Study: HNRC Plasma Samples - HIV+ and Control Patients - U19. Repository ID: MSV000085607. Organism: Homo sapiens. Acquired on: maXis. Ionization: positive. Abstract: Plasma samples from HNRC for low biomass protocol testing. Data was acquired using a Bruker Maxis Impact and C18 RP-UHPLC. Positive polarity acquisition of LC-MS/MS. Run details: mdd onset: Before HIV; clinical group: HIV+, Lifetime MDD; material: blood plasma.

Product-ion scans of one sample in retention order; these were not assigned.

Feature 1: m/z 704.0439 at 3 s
strong (>30%): 644.009
medium (5-30%): 602.031 645.014 646.014 685.982
weak (<5%): 537.396 603.020 622.033

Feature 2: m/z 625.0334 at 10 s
strong (>30%): 622.028
medium (5-30%): 540.006 623.031
weak (<5%): 477.990 558.017

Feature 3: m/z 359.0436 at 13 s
strong (>30%): 199.991 269.049 301.039 359.044
medium (5-30%): 126.974 132.004 134.019 146.019 160.036 204.025 226.009 243.032 255.033 257.048 270.052 283.026 287.062 315.054
weak (<5%): 138.053 175.046 178.010 302.043

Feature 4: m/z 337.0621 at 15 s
strong (>30%): 132.004 146.019 204.025 279.057 337.062
medium (5-30%): 138.052 160.035 164.031 175.046 178.009 191.077 203.077 205.028 217.055 221.019 221.050 221.087 233.051 235.065 247.065 261.046 280.060

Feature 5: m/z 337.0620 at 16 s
strong (>30%): 132.004 146.020 203.077 204.025 279.057 337.063
medium (5-30%): 138.054 160.034 174.014 175.045 178.008 182.043 189.061 203.044 217.055 221.019 221.053 221.086 233.050 235.068 247.065 261.048

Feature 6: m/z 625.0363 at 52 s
strong (>30%): 622.029
medium (5-30%): 540.006 623.032
weak (<5%): 477.989 558.018

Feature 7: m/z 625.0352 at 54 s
strong (>30%): 622.029
medium (5-30%): 540.006 623.032
weak (<5%): 477.990 558.018

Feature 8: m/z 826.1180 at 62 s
strong (>30%): 188.071 622.028
medium (5-30%): 189.075 205.098 623.029

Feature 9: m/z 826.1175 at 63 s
strong (>30%): 188.071 622.029
medium (5-30%): 205.098 623.033

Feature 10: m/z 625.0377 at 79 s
strong (>30%): 622.029
medium (5-30%): 540.006 623.031
weak (<5%): 477.991 558.017

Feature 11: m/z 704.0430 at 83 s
strong (>30%): 644.012
medium (5-30%): 602.017 622.034 645.014
weak (<5%): 623.024 646.016

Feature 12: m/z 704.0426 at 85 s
strong (>30%): 644.010
medium (5-30%): 86.098 582.021 622.024 645.017 646.008 685.990
weak (<5%): 602.020

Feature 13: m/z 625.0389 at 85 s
strong (>30%): 622.029
medium (5-30%): 540.006 623.032
weak (<5%): 477.989 558.017

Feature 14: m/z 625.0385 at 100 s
strong (>30%): 622.029
medium (5-30%): 540.006 623.032
weak (<5%): 477.989 558.016

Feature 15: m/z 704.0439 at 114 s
strong (>30%): 644.012
medium (5-30%): 602.027 645.010 685.969
weak (<5%): 84.084

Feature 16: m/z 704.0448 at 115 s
strong (>30%): 644.010
medium (5-30%): 603.014 622.029 645.010 646.020
weak (<5%): 84.084 582.018 602.012

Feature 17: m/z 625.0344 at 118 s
strong (>30%): 622.029
medium (5-30%): 540.006 623.031
weak (<5%): 477.989 558.017

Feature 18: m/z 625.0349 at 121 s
strong (>30%): 622.029
medium (5-30%): 540.006 623.032
weak (<5%): 477.990 558.018

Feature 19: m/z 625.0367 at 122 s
strong (>30%): 622.029
medium (5-30%): 477.990 540.007 623.032
weak (<5%): 393.971 558.018

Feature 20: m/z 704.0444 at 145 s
strong (>30%): 644.012
medium (5-30%): 539.999 602.029 645.009
weak (<5%): 84.082

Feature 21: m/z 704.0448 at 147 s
strong (>30%): 644.009
medium (5-30%): 602.029 622.031 645.009 646.015

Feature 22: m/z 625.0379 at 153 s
strong (>30%): 622.029
medium (5-30%): 477.989 540.007 623.032
weak (<5%): 393.971 558.018

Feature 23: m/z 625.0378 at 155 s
strong (>30%): 622.029
medium (5-30%): 540.007 623.032
weak (<5%): 477.990 558.017

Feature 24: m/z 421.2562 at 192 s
strong (>30%): 110.072 136.075 178.135 223.156 251.151 290.162 308.173
medium (5-30%): 91.056 111.076 137.080 138.065 179.137 206.129 224.159 245.143 252.156 262.163 275.170 291.163 309.177 393.258 421.257

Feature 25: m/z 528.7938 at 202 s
strong (>30%): 187.145 364.214 364.716 528.792
medium (5-30%): 70.066 86.098 101.070 143.119 175.118 199.108 215.138 232.140 345.224 355.210 355.701 365.216 366.172
weak (<5%): 112.087 142.123 188.148 229.121 383.195

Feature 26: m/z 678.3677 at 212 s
strong (>30%): 173.129 642.356
medium (5-30%): 101.070 175.119 201.123 240.133 258.146 327.170 329.181 339.200 345.179 397.184 511.291 622.018 643.362 678.367
weak (<5%): 86.097 158.089 183.115 212.142 226.120 440.248

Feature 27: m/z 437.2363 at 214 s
strong (>30%): 437.237
medium (5-30%): 110.073 136.076 175.118 239.121

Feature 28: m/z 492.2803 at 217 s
strong (>30%): 175.120 183.150 274.188
medium (5-30%): 70.066 86.097 142.097 157.135 158.093 169.097 184.153 185.129 187.108 201.087 211.145 245.078 257.161 275.190 282.184 316.114 389.216 400.219 400.720

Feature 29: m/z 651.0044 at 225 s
strong (>30%): 136.076 182.082 239.100 554.300 554.799
medium (5-30%): 145.063 165.055 193.097 194.104 195.115 202.079 241.131 259.105 296.124 377.258 402.217 540.298 545.796 555.299 602.827 603.329 622.026

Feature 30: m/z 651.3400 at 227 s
strong (>30%): 136.075 182.081 239.102 554.298 554.802
medium (5-30%): 123.042 137.078 165.054 193.097 195.112 240.107 296.123 402.225 440.181 470.254 470.763 486.226 540.300 540.804 555.303 555.795 602.823
